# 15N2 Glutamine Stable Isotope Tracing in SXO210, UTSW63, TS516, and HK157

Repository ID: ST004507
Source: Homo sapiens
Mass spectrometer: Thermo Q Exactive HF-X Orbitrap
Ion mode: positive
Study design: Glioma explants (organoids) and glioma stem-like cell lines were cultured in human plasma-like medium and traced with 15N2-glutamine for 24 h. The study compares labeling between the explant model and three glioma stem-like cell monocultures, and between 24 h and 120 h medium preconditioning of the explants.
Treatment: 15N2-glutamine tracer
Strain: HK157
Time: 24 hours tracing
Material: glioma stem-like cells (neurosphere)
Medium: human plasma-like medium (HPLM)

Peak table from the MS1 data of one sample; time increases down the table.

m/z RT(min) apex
89.086 12.39 2.2e4
162.034 12.41 3.3e5
259.128 12.41 2.2e4
418.891 12.43 3.1e4
118.062 12.43 2.7e4
650.392 12.43 2.3e4
184.073 12.43 2.3e4
381.078 12.43 2.3e4
412.887 12.47 2.9e4
200.967 12.47 2.8e4
167.048 12.47 2.4e4
383.216 12.49 3.4e4
690.793 12.49 2.3e4
512.842 12.51 2.7e4
194.102 12.51 2.4e4
339.970 12.53 3.6e4
454.876 12.53 3.6e4
160.901 12.55 3.3e5
220.966 12.55 3.1e4
584.354 12.55 2.2e4
139.061 12.57 4.7e4
112.075 12.57 3.1e4
526.811 12.57 2.9e4
545.996 12.57 2.8e4
158.165 12.57 2.1e4
122.105 12.59 5.5e4
552.832 12.59 3.9e4
219.026 12.59 3.7e4
297.081 12.59 3.7e4
365.206 12.59 3.2e4
419.314 12.59 3.1e4
124.085 12.59 3.1e4
432.886 12.59 2.7e4
292.935 12.59 2.4e4
204.097 12.59 2.4e4
460.821 12.59 2.3e4
240.094 12.61 3.1e4
296.102 12.61 2.6e4
80.954 12.61 2.4e4
338.340 12.63 3.1e4
252.971 12.63 2.7e4
159.112 12.63 2.5e4
136.075 12.63 2.4e4
454.856 12.63 2.4e4
148.060 12.63 2.4e4
107.085 12.63 2.4e4
234.909 12.63 2.2e4
336.943 12.65 3.3e4
89.107 12.65 2.9e4
588.798 12.65 2.6e4
236.997 12.65 2.3e4
312.943 12.66 2.3e4
706.767 12.68 3.0e4
237.992 12.68 2.7e4
338.907 12.68 2.6e4
246.180 12.70 1.2e5
137.070 12.72 2.7e4
162.075 12.74 6.3e4
477.872 12.74 2.8e4
151.096 12.74 2.7e4
148.096 12.74 2.7e4
404.175 12.74 2.2e4
139.050 12.76 2.9e4
334.910 12.76 2.9e4
485.985 12.78 5.8e4
397.987 12.78 4.9e4
410.003 12.78 4.0e4
501.959 12.78 3.8e4
393.907 12.78 2.8e4
89.034 12.78 2.5e4
388.021 12.80 1.5e5
180.086 12.80 4.0e4
447.959 12.80 3.4e4
194.102 12.80 3.3e4
281.050 12.80 3.1e4
507.967 12.80 3.0e4
300.860 12.80 2.9e4
687.107 12.80 2.8e4
685.946 12.80 2.5e4
209.012 12.80 2.4e4
382.013 12.82 3.0e5
212.054 12.82 1.9e5
315.078 12.82 1.4e5
276.070 12.82 1.3e5
285.068 12.82 7.7e4
224.834 12.82 7.3e4
232.060 12.82 5.7e4
406.054 12.82 4.9e4
441.951 12.82 4.2e4
701.918 12.82 3.4e4
89.079 12.82 2.5e4
235.079 12.82 2.4e4
166.050 12.82 2.4e4
194.044 12.84 2.0e5
464.003 12.84 1.7e5
130.049 12.84 1.2e5
258.060 12.84 8.6e4
419.969 12.84 8.3e4
425.976 12.84 8.2e4
224.836 12.84 7.6e4
